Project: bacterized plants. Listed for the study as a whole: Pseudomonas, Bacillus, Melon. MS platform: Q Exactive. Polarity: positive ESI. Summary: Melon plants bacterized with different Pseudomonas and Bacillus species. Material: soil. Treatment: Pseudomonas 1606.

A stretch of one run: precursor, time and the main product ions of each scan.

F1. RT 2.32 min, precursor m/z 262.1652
90.977 12
105.915 10
112.110 11
205.771 12
244.133 100

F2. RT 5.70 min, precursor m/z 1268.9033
90.975 2
103.075 16
115.075 3
117.091 15
131.070 100
140.953 3
189.112 9
300.721 3
310.021 2
767.596 3
1257.466 3

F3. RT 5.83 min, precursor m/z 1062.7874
79.055 3
81.070 18
87.044 4
97.065 7
99.081 35
101.096 5
115.075 37
117.091 18
123.930 3
157.122 100
175.133 6
447.344 3
681.643 3
872.955 4

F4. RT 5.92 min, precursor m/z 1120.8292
81.070 21
83.049 7
97.065 6
99.081 42
101.096 8
115.075 48
115.992 5
117.091 8
142.138 5
157.122 100
162.911 6
245.090 5
292.114 6
583.343 6

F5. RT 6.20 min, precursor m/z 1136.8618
91.916 5
101.096 8
115.076 7
115.112 48
117.091 47
124.138 5
129.111 6
173.154 100
175.132 6
193.784 5
222.802 6
442.002 7
466.442 6
547.139 7
1025.864 7

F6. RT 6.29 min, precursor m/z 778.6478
86.097 100
184.073 17
185.166 7
227.072 4
231.171 56
468.422 5
475.425 20
503.421 9
677.932 5
684.625 5
705.793 5

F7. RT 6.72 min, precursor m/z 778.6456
86.097 100
95.085 2
109.101 2
126.039 2
132.102 2
155.118 2
184.073 4
185.165 9
199.181 9
203.985 2
213.160 4
227.176 3
231.171 35
321.909 2
344.255 2
390.375 2
472.805 2
503.458 18
531.452 16
549.468 2
648.524 5
662.540 2
742.144 2

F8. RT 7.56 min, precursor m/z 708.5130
327.078 11
339.985 1
383.141 26
439.203 51
495.267 100
551.329 47
596.479 1
607.392 41
663.455 30

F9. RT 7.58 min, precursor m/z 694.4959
90.881 1
327.079 15
383.142 31
439.203 56
439.261 2
495.266 100
529.499 2
551.329 48
607.294 2
607.391 38
663.452 25

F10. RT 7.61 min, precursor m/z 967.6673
91.909 6
231.084 6
315.103 6
463.436 5
715.589 20
777.592 11
874.381 6
883.699 6
967.667 100

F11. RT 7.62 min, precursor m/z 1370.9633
268.708 4
327.078 7
369.191 5
383.140 20
384.147 7
439.202 57
440.207 25
446.182 5
495.267 100
496.269 57
551.327 45
552.332 22
607.393 31
608.395 27
663.457 56
664.460 48
